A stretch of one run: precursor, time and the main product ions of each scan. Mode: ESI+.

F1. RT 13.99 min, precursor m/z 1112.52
strong (>30%): 1047.0836 1048.0651
medium (5-30%): 1094.1749 979.4618 1027.7405 1048.8535 1067.1882
weak (<5%): 863.3566 1002.4894 818.8958

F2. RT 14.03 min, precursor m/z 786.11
strong (>30%): 753.2328 558.8616
medium (5-30%): 359.3735 545.0997 767.2695 373.8359 754.3831 721.1300 704.3484 394.9043

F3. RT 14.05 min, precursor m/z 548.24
strong (>30%): 398.6902 244.0469 412.4088 242.0257 524.6646 218.0006
medium (5-30%): 533.4283 243.1984 534.1027 413.2528

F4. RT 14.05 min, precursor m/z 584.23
strong (>30%): 552.1146 574.5736 551.0527 561.2291
medium (5-30%): 565.9750 542.0966 565.1155 542.9183 573.7837 519.8217

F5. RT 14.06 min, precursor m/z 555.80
strong (>30%): 519.0220 550.7874 492.3752 537.3069 357.8838 277.1790 490.4719 419.3501 485.5802 426.3956

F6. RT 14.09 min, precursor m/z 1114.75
strong (>30%): 1049.2067 1050.0946
medium (5-30%): 1050.8719 1048.4663 1047.2123 839.1195 734.4113 979.8623 1033.1738 897.7650

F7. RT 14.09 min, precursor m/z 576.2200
strong (>30%): 544.1323 512.2819 511.2600 543.1572
medium (5-30%): 510.4491 535.1500 567.0637 566.1933 534.1836
weak (<5%): 509.4231

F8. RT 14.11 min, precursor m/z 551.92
strong (>30%): 487.9218 508.3384 533.0688 533.8372 524.1959 354.8834 520.4470 437.4011 436.2305 522.3520

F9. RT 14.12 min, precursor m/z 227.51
strong (>30%): 158.9370 209.1396
medium (5-30%): 177.1287 90.9458 183.1455 181.9431 191.1687 111.0379 180.8857 167.0712

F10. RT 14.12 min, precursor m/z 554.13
strong (>30%): 355.6674 356.7110 354.8021 536.2667 535.2069
medium (5-30%): 346.0065 336.9873 339.0156 297.6967 490.1108

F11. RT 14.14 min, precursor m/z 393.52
strong (>30%): 377.3417 361.3258 188.0179 170.0818 204.8454
medium (5-30%): 226.9368 349.1574 189.0761 138.1191 198.8724

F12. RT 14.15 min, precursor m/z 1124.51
strong (>30%): 568.4821 1059.0227 1104.9598 1060.0726 835.3168 1095.0582
medium (5-30%): 1057.1333 567.6300 1035.4269 1060.8306

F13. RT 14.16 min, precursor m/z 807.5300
strong (>30%): 749.3788 690.3771 750.3478
medium (5-30%): 748.6136 547.3613 549.2994 691.3926 581.2783 685.3466 775.5050

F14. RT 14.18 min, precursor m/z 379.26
strong (>30%): 266.1025
medium (5-30%): 297.2649 361.0884 264.0487
weak (<5%): 360.1390 150.9913 168.9835 363.3186 282.1013 166.1970

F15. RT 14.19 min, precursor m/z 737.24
strong (>30%): 672.4363 671.7921
medium (5-30%): 673.4557
weak (<5%): 670.8019

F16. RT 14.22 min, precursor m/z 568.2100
strong (>30%): 535.0045 536.3610 535.6904 537.4301
medium (5-30%): 558.6738 510.2988 512.4415 557.8488 469.7810 527.8724

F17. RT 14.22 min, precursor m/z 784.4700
strong (>30%): 574.3666 720.8621 538.3528 494.3271 751.5420 752.2889 750.3090 603.2808 576.0016
medium (5-30%): 719.4375

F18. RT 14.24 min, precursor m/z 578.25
strong (>30%): 350.9702 513.2624
medium (5-30%): 512.4392 374.0361 511.4701 334.0236 204.0659 514.3218
weak (<5%): 352.1055 373.4286

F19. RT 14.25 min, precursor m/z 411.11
strong (>30%): 373.0439 375.1770 378.0485 393.2370 374.3408 350.9430 282.8873
medium (5-30%): 319.1970 166.1832 328.2849

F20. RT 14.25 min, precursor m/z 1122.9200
strong (>30%): 755.3451 948.1552 992.1937 1058.0146 963.7108 990.0997 569.2701 737.1160
medium (5-30%): 853.0538 900.4216

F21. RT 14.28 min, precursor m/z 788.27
strong (>30%): 755.2748 561.0553 559.8248
medium (5-30%): 754.5267 375.7768
weak (<5%): 374.1378 374.9643 558.3979 373.3001 659.8246

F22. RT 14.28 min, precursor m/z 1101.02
strong (>30%): 1057.3990
medium (5-30%): 1007.6735 705.9453
weak (<5%): 474.2481

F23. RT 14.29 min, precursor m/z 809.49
strong (>30%): 750.3923 691.3771
medium (5-30%): 751.4211 749.4100 550.3204 776.4906 692.3700 690.4718 548.4542 582.1882

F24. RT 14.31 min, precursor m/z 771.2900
strong (>30%): 739.2874 559.0684
medium (5-30%): 738.5575 544.9799 374.0403 360.0619
weak (<5%): 558.2438 544.1182 373.2721 658.3292

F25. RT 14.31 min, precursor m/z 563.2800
strong (>30%): 351.0471
medium (5-30%): 359.6981 334.0876 530.9014 204.0758 360.4031
weak (<5%): 449.7230 212.7917 325.3738 531.7780

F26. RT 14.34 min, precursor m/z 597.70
strong (>30%): 400.0370 539.2054 398.9019 475.1335
medium (5-30%): 579.0541 560.9156 345.2565 437.0674 564.9757 426.1725

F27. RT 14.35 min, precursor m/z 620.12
strong (>30%): 556.1132 555.2009
medium (5-30%): 554.5065
weak (<5%): 553.8466 474.4430 538.2525 500.9797

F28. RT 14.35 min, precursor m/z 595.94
strong (>30%): 562.8157 540.2155 489.8735
medium (5-30%): 578.2028 563.6273 474.4822 523.0473 587.1129 559.9092 510.4718

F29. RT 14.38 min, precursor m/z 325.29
strong (>30%): 279.2440 266.2370 297.1048
medium (5-30%): 165.1443 134.9827 151.0543 168.9644 306.9477 193.8209
weak (<5%): 223.0807

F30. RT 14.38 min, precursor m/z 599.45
strong (>30%): 368.0768 541.3022 396.0716 556.0806 540.6515
medium (5-30%): 351.8977 482.1326 373.0652 554.2881 500.1934

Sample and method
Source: Hyalidium penicilliforme
Mass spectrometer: LTQ Advantage Max spectrometer
Method: LTQ Advantage Max
Study: Cyanobacteria, Hyalidium penicilliforme
